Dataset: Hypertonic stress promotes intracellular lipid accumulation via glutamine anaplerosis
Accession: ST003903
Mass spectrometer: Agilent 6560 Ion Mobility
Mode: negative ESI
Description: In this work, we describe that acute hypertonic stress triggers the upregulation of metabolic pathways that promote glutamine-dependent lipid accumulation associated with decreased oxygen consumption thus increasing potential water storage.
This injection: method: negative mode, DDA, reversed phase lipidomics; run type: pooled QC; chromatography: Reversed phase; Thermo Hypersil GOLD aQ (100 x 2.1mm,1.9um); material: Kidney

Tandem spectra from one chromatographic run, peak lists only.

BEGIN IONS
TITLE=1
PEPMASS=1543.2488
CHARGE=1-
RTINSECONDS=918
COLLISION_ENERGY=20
337.3145 111
728.5649 30
736.8007 62
756.5859 356
757.5880 40
758.7645 30
782.6195 33
783.6026 34
858.6729 31
1543.2517 999
END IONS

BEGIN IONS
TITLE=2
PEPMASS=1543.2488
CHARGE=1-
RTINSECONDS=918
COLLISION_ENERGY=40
253.2199 36
337.3116 204
661.0903 41
756.5899 999
757.5928 97
782.6082 40
783.6046 32
1039.6151 35
1543.2460 115
END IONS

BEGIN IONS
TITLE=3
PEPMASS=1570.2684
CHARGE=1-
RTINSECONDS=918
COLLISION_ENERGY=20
337.3065 15
756.5956 108
757.5935 81
773.6508 38
782.5995 39
783.6026 70
1042.4462 17
1436.0918 29
1466.2626 26
1570.2688 999
END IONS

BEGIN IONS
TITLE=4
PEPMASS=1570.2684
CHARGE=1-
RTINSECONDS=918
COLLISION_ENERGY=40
215.0871 80
337.3106 275
338.3132 84
756.4173 62
756.5887 999
757.5942 898
758.5970 59
782.6023 308
783.6082 548
1570.2634 391
END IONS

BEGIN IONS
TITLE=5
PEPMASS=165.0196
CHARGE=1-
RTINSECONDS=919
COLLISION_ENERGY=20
102.0144 125
103.0496 123
104.9426 121
107.0580 52
109.0312 147
112.9095 147
125.1380 69
141.9063 61
149.0091 999
158.1201 52
END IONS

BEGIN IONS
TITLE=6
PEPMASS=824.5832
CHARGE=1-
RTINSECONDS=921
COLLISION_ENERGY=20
176.9949 134
185.0817 123
201.0769 86
277.2195 116
309.2791 107
337.3084 291
390.6539 92
436.2850 158
485.9807 92
756.5911 999
END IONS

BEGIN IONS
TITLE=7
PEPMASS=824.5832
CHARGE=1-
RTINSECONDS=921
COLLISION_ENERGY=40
110.0977 61
153.1283 40
191.1054 53
201.0071 46
337.2770 45
337.3125 999
418.2737 44
463.0445 77
500.0297 47
580.9812 43
END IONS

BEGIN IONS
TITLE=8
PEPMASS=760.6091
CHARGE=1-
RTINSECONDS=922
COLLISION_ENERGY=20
112.9858 999
139.0064 177
146.9846 141
185.0047 126
283.2636 109
337.3098 163
419.2597 230
420.2578 133
591.5303 114
760.6105 827
END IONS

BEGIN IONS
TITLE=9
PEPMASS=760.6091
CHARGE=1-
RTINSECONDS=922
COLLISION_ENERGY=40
112.9846 999
113.9934 274
140.0084 177
152.9964 225
283.2630 262
310.2762 214
337.3076 183
338.3105 211
448.9816 196
743.4796 244
END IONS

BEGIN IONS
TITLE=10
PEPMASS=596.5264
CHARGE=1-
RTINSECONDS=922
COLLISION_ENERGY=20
142.9867 310
206.9862 263
237.2233 205
263.2428 318
294.2810 379
310.2796 204
345.0206 188
367.2502 222
434.9899 327
550.5239 999
END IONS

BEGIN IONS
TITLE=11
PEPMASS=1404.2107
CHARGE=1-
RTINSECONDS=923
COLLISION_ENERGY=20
438.2911 36
756.5916 999
756.7435 58
757.5874 216
782.6070 315
783.6061 141
929.0724 32
966.5372 32
1272.0347 57
END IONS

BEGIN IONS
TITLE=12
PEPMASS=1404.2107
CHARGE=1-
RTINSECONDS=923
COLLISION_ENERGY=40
337.3087 186
384.9840 54
436.2802 51
756.5923 999
757.5938 127
782.6079 380
782.8622 52
783.6061 57
969.9521 43
1364.2791 61
END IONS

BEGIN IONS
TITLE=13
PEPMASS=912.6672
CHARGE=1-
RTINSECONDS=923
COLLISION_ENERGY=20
112.9698 98
181.0005 91
207.0053 97
280.2249 134
337.3141 123
588.5216 91
852.5907 104
852.6488 999
853.6541 191
912.6591 144
END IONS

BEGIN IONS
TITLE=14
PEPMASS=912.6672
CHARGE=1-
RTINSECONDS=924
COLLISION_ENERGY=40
253.2167 387
279.2358 956
281.2465 698
283.2631 351
303.2312 422
307.2657 462
361.3094 421
363.3251 999
365.3461 603
452.9813 353
END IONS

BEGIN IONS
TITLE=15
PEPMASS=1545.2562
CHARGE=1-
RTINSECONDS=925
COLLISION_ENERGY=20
756.5815 164
758.6119 274
759.6127 282
784.6172 161
785.6121 169
786.5970 73
1088.8662 74
1359.0774 80
1394.9680 67
1545.2639 999
END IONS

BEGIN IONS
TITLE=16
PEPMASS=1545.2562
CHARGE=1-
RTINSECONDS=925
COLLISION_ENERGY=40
310.2688 90
337.3080 122
732.5877 155
757.5969 199
758.6012 999
759.6017 261
783.6077 107
784.6168 229
785.6296 238
1545.2587 181
END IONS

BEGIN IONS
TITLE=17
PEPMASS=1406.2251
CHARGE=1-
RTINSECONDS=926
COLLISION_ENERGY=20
363.3273 147
413.1936 72
757.5961 213
758.6078 999
759.5964 193
783.6136 84
784.6230 399
981.5501 100
1031.0217 81
1217.0542 75
END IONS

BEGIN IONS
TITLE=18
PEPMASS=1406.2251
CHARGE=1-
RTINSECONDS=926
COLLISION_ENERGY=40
218.9851 92
337.3095 272
438.3029 109
445.0119 110
545.0170 87
756.5893 134
758.6057 999
773.0439 112
784.6227 518
900.1144 99
END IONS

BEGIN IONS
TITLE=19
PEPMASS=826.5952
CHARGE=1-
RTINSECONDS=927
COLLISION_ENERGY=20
208.0201 160
259.0232 118
281.2500 126
295.0199 115
309.2810 133
337.3083 291
341.9952 150
683.7858 135
758.6063 999
759.6108 200
END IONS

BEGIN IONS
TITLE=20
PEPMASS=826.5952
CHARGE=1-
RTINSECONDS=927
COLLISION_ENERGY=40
283.2649 105
309.2799 296
311.2967 146
337.3089 999
438.2947 209
448.3169 84
514.0110 81
526.9882 93
603.0667 86
758.6019 66
END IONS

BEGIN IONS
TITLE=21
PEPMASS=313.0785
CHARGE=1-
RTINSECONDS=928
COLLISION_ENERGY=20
111.1322 107
121.0381 999
165.8454 132
210.0330 85
218.1359 280
253.2998 205
265.9749 91
286.8847 99
290.9434 102
295.2250 823
END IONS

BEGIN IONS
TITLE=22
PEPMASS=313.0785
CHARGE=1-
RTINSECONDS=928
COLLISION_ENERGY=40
100.8727 143
119.9616 163
155.1946 287
176.0078 184
176.1970 999
177.1628 143
219.1796 169
247.9375 531
258.8338 163
262.8486 184
END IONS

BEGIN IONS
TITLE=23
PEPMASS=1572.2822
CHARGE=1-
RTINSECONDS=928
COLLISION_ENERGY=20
209.2277 84
574.6286 104
758.6025 207
759.6048 151
780.5079 48
784.6396 38
827.5963 63
1526.9200 45
1552.0322 39
1572.2878 999
END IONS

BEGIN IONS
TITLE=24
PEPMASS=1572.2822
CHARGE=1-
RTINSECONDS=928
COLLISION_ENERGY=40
309.2780 150
311.2924 120
337.3134 173
338.3191 145
730.7174 139
758.6052 999
759.6063 620
760.6140 153
785.6307 333
1572.2803 315
END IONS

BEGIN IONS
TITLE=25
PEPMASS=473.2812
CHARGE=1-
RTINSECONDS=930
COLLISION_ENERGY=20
143.0696 171
280.9869 140
285.1972 74
315.0415 72
328.9807 62
346.9864 52
392.9727 49
399.1284 64
455.9747 76
473.2826 999
END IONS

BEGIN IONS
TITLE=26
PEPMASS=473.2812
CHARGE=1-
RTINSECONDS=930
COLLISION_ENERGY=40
111.0441 500
130.9937 534
166.9910 206
182.0895 363
240.9912 300
241.0055 283
267.1166 216
378.3065 509
444.2351 247
473.2836 999
END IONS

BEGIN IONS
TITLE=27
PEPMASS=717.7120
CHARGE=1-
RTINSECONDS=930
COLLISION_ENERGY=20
130.9950 49
194.0894 73
258.0301 64
354.9780 54
356.9840 42
427.9894 43
467.3373 49
517.0595 58
702.2885 41
717.7117 999
END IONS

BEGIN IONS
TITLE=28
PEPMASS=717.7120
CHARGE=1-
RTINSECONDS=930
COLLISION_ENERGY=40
153.0923 17
226.9946 24
254.2178 35
357.0118 23
396.0042 25
399.9642 18
412.9996 47
423.9891 19
652.1735 35
717.7121 999
END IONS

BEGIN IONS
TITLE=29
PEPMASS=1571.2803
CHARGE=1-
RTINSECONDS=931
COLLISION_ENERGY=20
305.1512 85
566.5567 118
756.5886 83
758.6028 264
784.6081 214
797.6695 88
1323.0626 77
1395.3702 148
1457.5765 112
1571.2800 999
END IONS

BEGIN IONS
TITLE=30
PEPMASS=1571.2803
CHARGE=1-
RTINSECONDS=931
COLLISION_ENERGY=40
175.1021 100
397.9742 122
464.3062 113
496.9865 101
626.4343 100
758.6086 999
759.6162 250
784.6131 143
800.6108 103
1571.2679 132
END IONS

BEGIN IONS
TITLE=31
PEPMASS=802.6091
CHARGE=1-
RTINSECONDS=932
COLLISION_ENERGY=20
258.9877 411
281.2491 875
282.2524 944
337.3127 999
338.3101 662
339.3151 448
431.0144 439
697.9130 404
701.5091 651
742.5356 456
END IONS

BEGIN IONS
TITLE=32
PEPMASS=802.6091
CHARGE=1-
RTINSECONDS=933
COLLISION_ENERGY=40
122.0007 209
140.0127 209
281.2456 913
282.2509 888
283.2619 465
284.2664 299
337.3094 999
338.3138 452
339.3224 524
340.3326 458
END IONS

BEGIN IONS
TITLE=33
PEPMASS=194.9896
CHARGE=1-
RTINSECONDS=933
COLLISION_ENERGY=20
123.0474 351
128.1467 999
131.9847 486
148.0465 647
151.0104 407
157.0639 478
161.8845 391
164.9646 348
172.0361 391
173.1323 521
END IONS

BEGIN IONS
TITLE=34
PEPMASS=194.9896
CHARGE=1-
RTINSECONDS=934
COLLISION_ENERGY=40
102.0810 338
115.9668 657
129.0811 290
137.9908 387
142.9270 272
144.8244 290
172.8061 999
181.1521 581
187.0927 290
189.0927 628
END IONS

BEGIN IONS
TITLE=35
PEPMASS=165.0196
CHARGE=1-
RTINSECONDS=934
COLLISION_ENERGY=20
116.9951 999
117.0354 33
133.9652 86
138.8868 46
151.8447 47
152.9991 37
END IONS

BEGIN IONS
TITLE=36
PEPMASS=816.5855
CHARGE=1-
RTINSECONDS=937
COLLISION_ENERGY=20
112.9861 185
214.9906 134
310.2809 162
419.2553 222
445.2768 138
729.5429 717
730.5490 231
756.5934 999
777.0689 131
816.5764 434
END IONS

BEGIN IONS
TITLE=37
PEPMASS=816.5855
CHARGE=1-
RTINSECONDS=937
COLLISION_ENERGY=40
152.9968 288
153.1289 167
281.2487 999
282.2530 283
283.2614 206
307.2619 180
311.2937 462
324.9896 172
339.3274 325
448.3192 295
END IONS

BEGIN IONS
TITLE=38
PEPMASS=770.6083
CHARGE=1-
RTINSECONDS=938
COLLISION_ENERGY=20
123.0029 141
212.0437 117
301.0071 110
337.3089 243
351.3275 150
432.2902 99
475.0188 105
512.0699 148
643.0430 98
770.6041 999
END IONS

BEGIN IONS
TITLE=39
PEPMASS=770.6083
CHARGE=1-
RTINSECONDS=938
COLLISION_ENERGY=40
140.0093 142
146.9253 135
262.9912 101
278.9918 161
323.2933 417
337.3083 999
351.3246 196
416.9574 111
470.9917 103
519.9962 99
END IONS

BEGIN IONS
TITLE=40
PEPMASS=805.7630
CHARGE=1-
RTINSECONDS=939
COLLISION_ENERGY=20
269.1385 179
271.0171 149
282.2504 184
315.0037 179
536.9808 149
664.5894 166
745.5579 622
746.5536 273
746.6089 326
805.7642 999
END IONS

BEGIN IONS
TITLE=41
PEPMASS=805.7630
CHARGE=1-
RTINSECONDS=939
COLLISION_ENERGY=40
139.0074 165
255.2340 252
256.2307 125
284.2639 128
295.2664 160
311.1448 130
311.2952 107
328.9773 136
520.9966 140
805.7680 999
END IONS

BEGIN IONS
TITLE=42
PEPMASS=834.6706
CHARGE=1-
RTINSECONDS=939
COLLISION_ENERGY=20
390.9754 75
391.9915 82
419.9481 72
484.9954 58
629.0837 65
772.6160 65
774.6541 999
775.5987 89
784.6234 73
806.0290 55
END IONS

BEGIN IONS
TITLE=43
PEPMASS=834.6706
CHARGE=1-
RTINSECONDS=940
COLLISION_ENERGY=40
122.9837 174
255.2337 618
311.2836 148
323.2929 110
370.9930 122
424.9656 112
450.3144 128
468.3312 131
746.7063 134
774.6566 999
END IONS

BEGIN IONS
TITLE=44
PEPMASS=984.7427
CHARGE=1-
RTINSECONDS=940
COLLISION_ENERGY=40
146.9886 216
204.9888 178
209.0050 301
229.1948 236
327.2307 999
334.0842 269
375.2168 203
654.9817 256
674.5078 302
905.0270 201
END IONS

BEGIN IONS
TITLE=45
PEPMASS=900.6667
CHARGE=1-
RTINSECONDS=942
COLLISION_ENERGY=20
112.9840 149
122.9825 107
129.9757 110
224.0646 111
265.1441 124
284.1199 106
342.0009 107
840.6498 999
861.0450 138
900.6615 201
END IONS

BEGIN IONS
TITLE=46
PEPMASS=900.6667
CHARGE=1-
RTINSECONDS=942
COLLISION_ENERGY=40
212.9961 577
281.2541 882
297.2773 532
349.3066 999
351.3234 737
364.3266 668
506.3270 564
566.9787 609
570.9986 568
589.9892 749
END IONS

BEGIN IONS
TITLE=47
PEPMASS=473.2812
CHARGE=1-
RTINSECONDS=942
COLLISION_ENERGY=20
201.0766 80
279.9790 76
288.0233 98
289.0121 133
289.0267 141
298.9975 86
336.0056 84
347.0170 134
386.9877 146
473.2808 999
END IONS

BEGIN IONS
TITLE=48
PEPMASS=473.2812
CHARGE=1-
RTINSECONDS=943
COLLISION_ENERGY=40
128.9921 403
159.0067 509
162.9935 331
205.1588 999
222.9841 321
238.9880 469
313.9901 403
328.9759 309
457.2531 499
473.2811 944
END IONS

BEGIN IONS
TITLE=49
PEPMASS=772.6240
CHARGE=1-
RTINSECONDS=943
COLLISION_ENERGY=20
135.0800 81
173.0017 107
246.9763 94
260.9995 159
337.3128 304
569.0015 88
576.0023 87
586.0128 85
709.0400 89
772.6224 999
END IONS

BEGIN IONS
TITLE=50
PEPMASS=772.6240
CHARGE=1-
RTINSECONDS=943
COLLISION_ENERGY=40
140.0728 165
282.2524 214
297.0020 184
309.2731 313
323.2967 782
337.3104 999
351.3183 186
414.0059 159
427.0525 160
437.0053 174
END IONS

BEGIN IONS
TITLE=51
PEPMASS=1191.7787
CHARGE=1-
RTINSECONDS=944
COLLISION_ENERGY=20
435.2376 83
437.2564 93
529.0717 63
699.4968 115
873.0356 67
998.0443 87
1055.9418 69
1095.0027 78
1127.9885 70
1191.7810 999
END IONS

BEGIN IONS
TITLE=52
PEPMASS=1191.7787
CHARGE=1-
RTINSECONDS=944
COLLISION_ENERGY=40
152.9964 699
254.0207 276
281.2484 566
283.7085 272
284.2711 349
345.0312 353
435.2498 640
670.2951 289
699.4942 551
1191.7791 999
END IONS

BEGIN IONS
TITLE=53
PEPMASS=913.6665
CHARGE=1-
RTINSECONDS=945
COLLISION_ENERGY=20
112.9854 999
278.2165 237
290.9811 242
364.3275 280
433.4206 279
566.0307 225
701.0056 220
785.6632 283
800.6101 258
853.6481 591
END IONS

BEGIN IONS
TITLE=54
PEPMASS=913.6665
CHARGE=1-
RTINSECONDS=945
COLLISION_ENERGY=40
112.9863 999
281.1023 202
305.2472 218
365.3365 229
371.9991 351
490.9915 234
554.0493 258
607.9974 313
730.9625 317
785.6586 214
END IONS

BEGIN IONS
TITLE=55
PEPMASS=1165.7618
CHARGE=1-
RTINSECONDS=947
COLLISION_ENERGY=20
113.0566 68
315.1068 84
389.1128 52
418.9929 73
453.3690 55
571.2488 95
1065.0460 82
1127.0615 77
1146.0658 66
1165.7651 999
END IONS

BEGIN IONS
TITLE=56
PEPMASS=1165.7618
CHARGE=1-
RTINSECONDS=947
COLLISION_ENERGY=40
152.9936 686
281.2432 458
391.2243 258
409.2337 474
410.2412 318
435.2533 609
436.2429 293
673.4797 756
1068.0736 255
1165.7639 999
END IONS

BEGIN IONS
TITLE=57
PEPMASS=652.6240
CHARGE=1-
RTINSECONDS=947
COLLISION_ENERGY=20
112.9833 999
201.0287 574
248.9895 718
266.9860 556
288.0771 481
338.1662 480
355.0309 592
380.9784 695
529.0120 474
615.0028 501
END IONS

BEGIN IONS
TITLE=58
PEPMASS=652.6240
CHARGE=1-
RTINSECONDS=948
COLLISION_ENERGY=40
108.9923 596
188.9945 999
197.0786 980
306.9769 622
326.9837 856
341.0079 675
360.0192 625
429.0109 721
441.9975 963
491.5224 705
END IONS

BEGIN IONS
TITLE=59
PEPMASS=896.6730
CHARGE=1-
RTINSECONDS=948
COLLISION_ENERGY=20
269.2099 85
331.2616 154
363.3329 126
511.0626 71
515.0053 96
607.3682 85
773.0686 90
836.6547 999
837.6557 214
851.6065 70
END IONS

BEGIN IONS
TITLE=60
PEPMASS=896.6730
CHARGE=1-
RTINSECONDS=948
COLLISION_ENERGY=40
168.0439 284
303.2332 999
320.9782 234
363.3258 340
367.0139 190
508.9964 331
543.0887 193
550.4215 249
836.6487 230
837.6709 206
END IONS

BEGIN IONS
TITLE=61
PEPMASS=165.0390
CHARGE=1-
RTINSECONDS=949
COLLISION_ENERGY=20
112.8874 30
116.9953 472
149.0071 999
161.0407 43
END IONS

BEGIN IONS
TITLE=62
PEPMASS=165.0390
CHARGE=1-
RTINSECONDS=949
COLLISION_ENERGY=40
111.0223 897
114.0168 487
123.0735 407
136.8572 416
139.1203 999
146.9830 656
157.0378 487
158.0066 760
159.0900 456
162.0925 730
END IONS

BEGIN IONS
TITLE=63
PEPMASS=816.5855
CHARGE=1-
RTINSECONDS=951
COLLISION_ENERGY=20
281.2466 485
311.2967 243
419.2562 307
437.2639 237
464.3079 221
519.8372 214
729.5464 315
756.5881 621
763.0118 205
816.5746 999
END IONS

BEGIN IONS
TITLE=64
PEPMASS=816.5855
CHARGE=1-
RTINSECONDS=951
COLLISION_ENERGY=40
139.0791 184
152.9949 999
256.9814 190
283.2610 323
309.2757 440
311.3008 314
339.3283 274
423.0320 212
481.4095 268
652.0320 234
END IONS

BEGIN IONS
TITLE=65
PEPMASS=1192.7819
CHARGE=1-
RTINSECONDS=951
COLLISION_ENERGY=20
165.0412 54
281.2478 80
295.3603 95
308.9836 70
338.9756 60
435.2541 76
558.9926 70
964.3192 66
1050.9215 63
1192.7817 999
END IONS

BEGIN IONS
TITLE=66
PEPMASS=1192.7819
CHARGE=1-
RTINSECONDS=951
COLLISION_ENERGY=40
152.9904 293
180.0658 251
281.2474 345
435.2494 455
436.2521 264
492.2787 186
699.4918 267
956.8809 201
1153.7842 195
1192.7789 999
END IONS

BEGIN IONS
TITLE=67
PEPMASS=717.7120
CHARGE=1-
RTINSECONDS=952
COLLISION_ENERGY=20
170.9858 152
173.0031 180
253.2173 124
391.0009 113
496.0047 203
531.0638 124
574.7625 115
618.0756 114
677.9891 114
717.7115 999
END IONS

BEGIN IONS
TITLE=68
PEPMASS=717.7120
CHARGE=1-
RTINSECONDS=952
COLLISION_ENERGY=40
153.0089 120
218.9878 94
282.2514 120
342.0295 107
351.0128 116
465.9938 101
483.9830 113
490.9898 289
512.9794 86
717.7127 999
END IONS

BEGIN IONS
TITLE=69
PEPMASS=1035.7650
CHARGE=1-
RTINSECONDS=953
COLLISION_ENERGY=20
204.9901 141
240.2036 93
281.2473 164
325.1992 119
328.9822 96
467.0465 99
892.9868 103
972.0656 102
982.0047 125
1035.7642 999
END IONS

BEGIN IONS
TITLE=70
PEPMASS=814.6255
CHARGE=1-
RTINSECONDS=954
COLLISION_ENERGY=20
173.0002 111
183.0052 167
267.2325 622
277.0070 119
281.2495 506
473.3030 116
611.0088 110
670.9977 107
727.5229 273
814.6307 999
END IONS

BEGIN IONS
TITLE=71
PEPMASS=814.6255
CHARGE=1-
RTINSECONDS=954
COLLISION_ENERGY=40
152.9946 275
216.9889 149
231.0022 133
253.2164 121
267.2324 588
281.2485 999
283.2638 249
337.3131 109
353.3407 178
424.9781 111
END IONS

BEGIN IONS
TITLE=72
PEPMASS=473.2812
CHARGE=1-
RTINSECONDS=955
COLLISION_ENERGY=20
112.9831 148
205.1595 172
220.9915 87
243.1220 109
283.2238 76
288.9985 77
316.9843 90
349.9886 159
469.4388 69
473.2840 999
END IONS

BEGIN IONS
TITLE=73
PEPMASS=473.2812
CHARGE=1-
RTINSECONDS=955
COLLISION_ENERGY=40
156.0208 241
188.9941 257
202.9936 295
205.1566 441
234.9972 358
278.0161 261
303.0237 228
457.2493 565
458.2538 249
473.2812 999
END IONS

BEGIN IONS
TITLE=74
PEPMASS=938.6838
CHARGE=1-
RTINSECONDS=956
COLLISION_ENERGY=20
112.9885 105
210.0854 86
266.9864 82
305.2487 92
336.1745 85
375.0098 97
595.0366 88
839.0486 86
878.6661 999
879.6646 82
END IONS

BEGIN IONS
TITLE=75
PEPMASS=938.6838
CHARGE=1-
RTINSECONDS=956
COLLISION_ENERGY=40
152.0170 198
204.9903 161
207.0238 182
303.1713 171
303.2342 999
322.9902 176
346.9922 154
367.3594 294
467.9624 169
531.5483 146
END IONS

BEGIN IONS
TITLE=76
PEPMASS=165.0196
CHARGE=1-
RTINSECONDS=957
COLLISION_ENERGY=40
106.5012 41
109.2709 48
113.7275 38
115.8768 89
119.6724 85
140.2133 48
152.2262 37
159.5372 999
159.5639 103
END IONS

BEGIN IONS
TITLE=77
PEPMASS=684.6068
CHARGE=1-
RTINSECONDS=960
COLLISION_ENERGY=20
153.1269 999
156.0242 536
330.8056 597
402.9972 560
421.0164 524
437.0093 520
444.9917 541
483.0237 491
505.3083 539
543.0877 545
END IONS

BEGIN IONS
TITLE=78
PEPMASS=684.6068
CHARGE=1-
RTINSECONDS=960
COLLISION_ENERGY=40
216.0491 999
231.0039 465
251.0076 433
316.9726 230
335.0002 551
352.3296 308
355.0005 175
367.0185 620
387.0095 368
498.0077 221
END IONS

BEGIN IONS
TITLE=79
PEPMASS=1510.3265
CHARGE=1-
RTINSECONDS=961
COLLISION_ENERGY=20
326.9888 48
639.9769 53
799.6682 173
800.6753 344
859.6887 873
860.6937 999
861.6979 139
1052.6031 64
1432.5890 54
1510.3422 74
END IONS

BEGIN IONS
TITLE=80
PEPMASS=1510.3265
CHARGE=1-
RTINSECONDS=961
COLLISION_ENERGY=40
122.9813 53
168.0435 80
659.0614 53
799.6705 989
800.6171 61
800.6702 999
801.6107 69
859.6943 84
860.6943 316
1166.0208 53
END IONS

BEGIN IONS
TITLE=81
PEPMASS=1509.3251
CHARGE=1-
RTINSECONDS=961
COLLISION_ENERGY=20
344.9942 32
799.6716 226
800.6642 36
859.6904 999
860.6917 177
1165.1085 41
END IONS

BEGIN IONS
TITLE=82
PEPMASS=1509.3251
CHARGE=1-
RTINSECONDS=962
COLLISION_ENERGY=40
537.9943 34
799.6675 999
800.6694 121
859.6868 287
860.6846 75
1137.0411 31
END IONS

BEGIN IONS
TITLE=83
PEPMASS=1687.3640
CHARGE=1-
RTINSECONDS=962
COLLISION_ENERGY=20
164.0415 63
389.9947 127
536.9612 63
799.6703 265
800.6638 87
859.6889 999
860.6886 281
872.6677 137
885.6993 130
1687.3707 526
END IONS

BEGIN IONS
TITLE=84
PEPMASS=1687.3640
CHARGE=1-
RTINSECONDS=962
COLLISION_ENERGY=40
225.0146 80
799.6705 999
800.6055 66
800.6760 219
812.6482 118
825.6857 91
859.6867 483
872.6613 108
887.5655 68
1054.0302 95
END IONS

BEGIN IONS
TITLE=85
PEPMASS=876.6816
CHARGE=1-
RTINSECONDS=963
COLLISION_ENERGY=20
133.0063 294
186.9816 289
226.9937 464
268.2365 225
269.0007 226
446.9876 216
619.5980 209
799.6589 296
816.6719 281
876.6750 999
END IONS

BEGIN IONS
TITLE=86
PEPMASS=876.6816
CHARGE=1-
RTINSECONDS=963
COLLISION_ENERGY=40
162.9970 999
168.0429 451
227.0877 605
288.9732 660
335.2919 685
364.3273 591
380.0204 545
467.3394 465
696.4043 458
799.6736 839
END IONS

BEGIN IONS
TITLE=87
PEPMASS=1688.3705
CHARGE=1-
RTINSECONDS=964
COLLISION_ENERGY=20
280.9569 167
474.0670 201
799.6835 130
800.6825 157
859.6960 719
860.6919 556
872.6755 119
885.7036 178
886.7086 120
1688.3676 999
END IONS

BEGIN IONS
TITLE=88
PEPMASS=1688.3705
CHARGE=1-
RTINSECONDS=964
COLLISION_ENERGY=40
799.6693 999
800.6735 983
801.6797 108
812.6475 169
825.7407 173
846.6654 112
859.6879 562
860.6919 405
872.6722 124
886.7123 137
END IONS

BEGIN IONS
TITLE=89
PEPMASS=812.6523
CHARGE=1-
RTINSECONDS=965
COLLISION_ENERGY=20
361.0095 171
363.3234 142
365.3438 292
366.3480 174
492.3553 143
505.9775 179
683.0180 140
725.5063 151
771.0259 152
812.6538 999
END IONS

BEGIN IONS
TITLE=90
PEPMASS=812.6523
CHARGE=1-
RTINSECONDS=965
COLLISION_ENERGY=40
162.9787 299
216.9869 203
284.2658 177
311.6777 226
344.9935 172
363.3267 385
365.3421 999
409.0475 190
443.0354 177
490.9985 267
END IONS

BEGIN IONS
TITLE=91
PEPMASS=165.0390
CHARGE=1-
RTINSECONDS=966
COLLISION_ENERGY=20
108.0567 47
116.9924 999
117.0342 42
123.8423 257
127.9893 47
128.8955 48
142.8147 67
144.8328 65
146.8903 71
156.0547 65
END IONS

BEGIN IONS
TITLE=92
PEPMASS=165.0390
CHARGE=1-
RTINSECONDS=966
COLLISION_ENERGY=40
104.0437 999
109.8842 72
118.9357 59
127.9651 52
138.9359 148
139.0261 69
153.9596 49
155.8202 49
162.0836 79
END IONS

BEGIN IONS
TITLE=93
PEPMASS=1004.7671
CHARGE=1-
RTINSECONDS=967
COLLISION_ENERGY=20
112.9857 38
283.2650 82
303.2336 126
304.2349 29
619.0308 31
696.9742 68
741.0962 63
841.0494 34
899.0523 30
1004.7672 999
END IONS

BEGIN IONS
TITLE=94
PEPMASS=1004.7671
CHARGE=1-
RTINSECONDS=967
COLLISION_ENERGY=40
113.0587 102
259.2429 166
283.2651 317
303.2324 999
304.2343 122
347.0096 83
362.9894 93
378.2368 73
718.5421 116
1004.7587 143
END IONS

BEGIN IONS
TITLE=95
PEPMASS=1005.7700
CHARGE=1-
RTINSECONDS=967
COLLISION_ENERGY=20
128.9946 72
143.0359 64
185.0806 50
192.0962 52
303.2311 134
341.0028 37
385.1829 40
453.0375 37
959.8757 45
1005.7687 999
END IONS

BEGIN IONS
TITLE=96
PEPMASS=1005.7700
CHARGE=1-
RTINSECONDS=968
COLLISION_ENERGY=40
136.9883 192
223.9768 226
266.9428 235
283.2649 413
284.2695 324
303.2354 999
304.2380 460
347.2729 181
478.9933 245
1005.7716 412
END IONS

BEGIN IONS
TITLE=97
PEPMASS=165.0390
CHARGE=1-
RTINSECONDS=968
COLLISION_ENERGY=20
108.0568 303
121.1303 296
130.8683 490
153.0234 293
153.1497 999
END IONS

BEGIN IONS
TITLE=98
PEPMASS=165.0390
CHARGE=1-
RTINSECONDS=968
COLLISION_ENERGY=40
106.0173 62
113.1202 99
117.8519 153
118.0956 999
145.9101 161
159.0308 74
161.8492 63
END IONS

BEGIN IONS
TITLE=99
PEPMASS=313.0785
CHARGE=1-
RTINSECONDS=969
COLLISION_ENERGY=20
158.0023 334
163.1566 112
216.8592 36
219.9626 64
252.9976 105
253.2169 781
253.2495 999
253.3094 40
287.8513 44
295.2262 938
END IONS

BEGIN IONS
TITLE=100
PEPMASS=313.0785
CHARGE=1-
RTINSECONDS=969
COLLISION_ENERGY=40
134.0296 203
156.0721 185
194.9703 129
213.7932 999
223.9509 258
247.0842 184
247.9539 147
248.0949 133
269.8217 149
294.3227 110
END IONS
